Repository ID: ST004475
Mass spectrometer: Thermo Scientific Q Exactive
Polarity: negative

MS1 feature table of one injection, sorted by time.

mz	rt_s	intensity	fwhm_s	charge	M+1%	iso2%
166.051	158	1.5e5	22	-	-	-
99.009	158	1.4e5	32	-	-	-
137.892	158	1.3e5	5	-	-	-
189.861	158	1.2e5	8	-	-	-
171.832	158	1.0e5	8	-	-	-
124.988	158	7.7e4	8	-	-	-
111.009	158	7.1e4	28	-	-	-
156.866	158	6.7e4	6	-	-	-
243.103	158	5.8e4	4	-	-	-
250.048	158	5.0e4	5	-	-	-
211.036	158	4.5e4	14	-	-	-
145.014	158	3.8e4	21	-	-	-
162.773	158	3.8e4	10	-	-	-
162.982	158	3.6e4	33	-	-	-
128.045	158	3.3e4	36	-	-	-
145.062	158	3.2e4	10	-	-	-
191.857	158	3.2e4	6	-	-	-
126.905	158	3.0e5	3	-	-	-
174.839	158	2.6e5	5	-	-	-
228.009	158	1.2e5	16	-	-	-
157.863	158	9.3e4	7	-	-	-
213.052	158	7.8e4	13	-	-	-
115.004	158	7.8e4	10	-	-	-
203.799	158	7.7e4	8	-	-	-
150.887	158	7.0e4	9	-	-	-
119.976	158	6.8e4	10	-	-	-
171.831	158	6.6e4	9	-	-	-
236.005	158	5.2e4	29	-	-	-
130.992	158	5.0e4	6	-	-	-
162.906	158	3.5e4	11	-	-	-
117.976	158	3.4e4	14	-	-	-
112.015	158	3.3e4	28	-	-	-
173.843	158	3.0e4	4	-	-	-
196.811	159	1.8e5	7	-	-	-
176.836	159	8.2e4	5	-	-	-
199.895	159	4.6e4	7	-	-	-
221.852	159	4.3e4	10	-	-	-
187.107	159	3.8e4	18	-	-	-
173.118	159	3.7e4	135	-	-	-
172.842	160	3.2e5	5	-	-	-
154.869	160	1.4e5	6	-	-	-
116.044	160	7.4e4	45	-	-	-
330.919	160	5.4e4	6	-	-	-
173.829	160	4.9e4	10	-	-	-
199.714	160	4.6e4	6	-	-	-
144.992	160	4.1e4	57	-	-	-
169.835	160	3.9e4	9	-	-	-
175.840	160	3.4e4	4	-	-	-
143.868	160	2.9e4	5	-	-	-
136.862	160	1.7e5	32	-	-	-
141.994	160	5.9e4	14	-	-	-
151.874	160	5.2e4	6	-	-	-
248.973	160	4.6e4	14	-	-	-
208.845	160	3.9e4	7	-	-	-
168.030	160	3.0e4	42	-	-	-
231.124	160	2.9e4	16	-	-	-
153.031	160	2.9e4	34	-	-	-
186.104	161	2.2e5	180	-	-	-
139.998	161	1.8e5	14	-	-	-
268.801	161	7.1e4	8	-	-	-
418.326	161	6.6e4	34	-	-	-
179.842	161	6.3e4	10	-	-	-
270.798	161	5.3e4	5	-	-	-
266.804	161	5.0e4	7	-	-	-
210.842	161	4.7e4	9	-	-	-
157.994	161	4.2e4	27	-	-	-
197.897	161	9.5e4	8	-	-	-
195.898	161	7.9e4	8	-	-	-
177.845	161	6.2e4	9	-	-	-
191.859	161	5.8e4	7	-	-	-
242.042	161	5.8e4	11	-	-	-
228.026	161	5.4e4	16	-	-	-
219.855	162	3.8e4	11	-	-	-
162.020	162	2.9e4	35	-	-	-
250.835	162	2.8e4	4	-	-	-
140.963	163	2.9e5	5	-	-	-
83.050	163	3.9e4	5	-	-	-
180.067	163	3.0e4	17	-	-	-
177.040	163	2.9e4	22	-	-	-
119.947	164	3.1e5	15	-	-	-
187.861	164	9.8e4	17	-	-	-
189.858	164	6.5e4	17	-	-	-
114.031	164	4.3e4	7	-	-	-
198.892	164	3.7e4	9	-	-	-
159.879	164	3.2e4	15	-	-	-
121.944	164	1.1e5	14	-	-	-
83.001	164	6.2e4	7	-	-	-
200.889	165	3.8e4	6	-	-	-
127.001	165	2.3e5	29	-	-	-
77.015	165	3.7e4	61	-	-	-
131.054	165	3.1e4	6	-	-	-
141.070	166	3.2e5	4	-	-	-
127.997	166	6.4e4	32	-	-	-
180.926	166	3.4e4	19	-	-	-
134.916	166	3.2e4	13	-	-	-
156.965	166	3.2e4	13	-	-	-
132.917	166	3.0e4	28	-	-	-
158.989	167	5.8e4	32	-	-	-
182.921	167	4.3e4	17	-	-	-
120.988	167	4.0e4	33	-	-	-
140.964	169	3.2e5	6	-	-	-
99.926	169	9.1e4	30	-	-	-
115.004	169	9.0e4	7	-	-	-
111.020	169	2.5e5	37	-	-	-
155.010	169	1.3e5	8	-	-	-
222.937	169	4.8e4	18	-	-	-
91.029	169	4.0e4	20	-	-	-
157.872	170	1.4e5	16	-	-	-
151.023	170	3.0e4	17	-	-	-
141.071	170	3.1e5	4	-	-	-
159.869	170	4.5e4	22	-	-	-
124.905	170	4.0e4	27	-	-	-
176.002	170	2.9e4	7	-	-	-
180.923	171	1.8e5	22	-	-	-
138.860	171	1.1e5	26	-	-	-
92.034	171	8.8e4	14	-	-	-
115.021	171	8.2e4	11	-	-	-
83.050	171	3.0e4	19	-	-	-
254.015	172	1.2e5	28	-	-	-
307.112	172	5.7e4	15	-	-	-
203.023	172	5.4e4	28	-	-	-
582.199	172	3.4e5	16	1	33	-
185.118	172	8.3e4	108	-	-	-
182.922	172	7.2e4	17	-	-	-
174.992	172	7.0e4	31	-	-	-
97.029	172	5.7e4	49	-	-	-
145.087	172	5.6e4	181	-	-	-
202.026	172	5.0e4	23	-	-	-
110.036	172	4.2e4	27	-	-	-
153.056	172	3.5e4	124	-	-	-
133.031	173	8.8e4	10	-	-	-
89.051	173	8.7e4	14	-	-	-
137.991	173	3.4e4	19	-	-	-
163.076	173	3.2e4	100	-	-	-
132.992	173	3.1e4	31	-	-	-
132.819	173	3.1e4	24	-	-	-
179.038	173	2.1e5	16	-	-	-
115.004	173	9.4e4	4	-	-	-
232.975	173	6.3e4	26	-	-	-
305.023	173	5.8e4	18	-	-	-
299.006	173	4.4e4	18	-	-	-
189.040	174	3.3e5	11	1	8	-
164.042	174	1.6e5	19	-	-	-
183.102	174	9.2e4	182	-	-	-
246.981	174	8.7e4	18	-	-	-
114.020	174	7.6e4	70	-	-	-
157.871	174	7.0e4	23	-	-	-
103.025	174	6.9e4	20	-	-	-
133.051	174	6.0e4	29	-	-	-
199.134	174	4.4e4	180	-	-	-
224.803	174	3.6e4	30	-	-	-
165.038	174	3.3e5	21	-	-	-
171.103	174	2.5e5	184	-	-	-
139.020	174	4.8e4	46	-	-	-
263.012	174	4.2e4	19	-	-	-
176.983	174	3.3e4	20	-	-	-
172.958	174	3.1e4	16	-	-	-
160.935	175	1.4e5	21	-	-	-
167.016	175	5.9e4	17	-	-	-
141.036	175	2.9e4	12	-	-	-
168.013	176	1.2e5	17	-	-	-
159.939	176	5.3e4	19	-	-	-
85.004	176	3.2e4	27	-	-	-
328.984	176	3.0e4	18	-	-	-
216.088	176	3.7e4	16	-	-	-
139.040	176	3.0e4	38	-	-	-
88.040	177	1.2e5	14	-	-	-
147.066	177	5.2e4	27	-	-	-
219.077	177	5.0e4	14	-	-	-
328.078	177	4.7e4	9	-	-	-
76.012	177	3.1e4	29	-	-	-
286.067	177	3.0e4	6	-	-	-
186.085	177	3.0e4	9	-	-	-
141.071	177	3.2e5	4	-	-	-
143.071	177	3.2e5	195	-	-	-
300.106	177	6.2e4	11	-	-	-
222.030	177	5.4e4	11	-	-	-
437.214	177	4.3e4	5	-	-	-
191.092	177	4.0e4	25	-	-	-
255.083	177	3.9e4	8	-	-	-
119.077	177	3.3e4	96	-	-	-
244.100	178	2.6e5	11	-	-	-
116.051	178	1.2e5	6	-	-	-
158.939	178	9.5e4	26	-	-	-
165.069	178	6.8e4	5	-	-	-
307.095	178	6.0e4	10	-	-	-
118.066	178	4.7e4	9	-	-	-
249.049	178	4.0e4	8	-	-	-
142.066	178	3.6e4	7	-	-	-
216.041	178	3.2e4	11	-	-	-
157.087	179	2.2e5	181	-	-	-
146.082	179	2.1e5	8	-	-	-
175.025	179	1.0e5	11	-	-	-
285.086	179	9.6e4	6	-	-	-
243.103	179	7.6e4	9	-	-	-
158.061	179	5.9e4	9	-	-	-
157.077	179	3.6e4	10	-	-	-
219.101	179	3.1e4	8	-	-	-
225.064	179	3.0e4	4	-	-	-
134.866	179	3.2e5	14	-	-	-
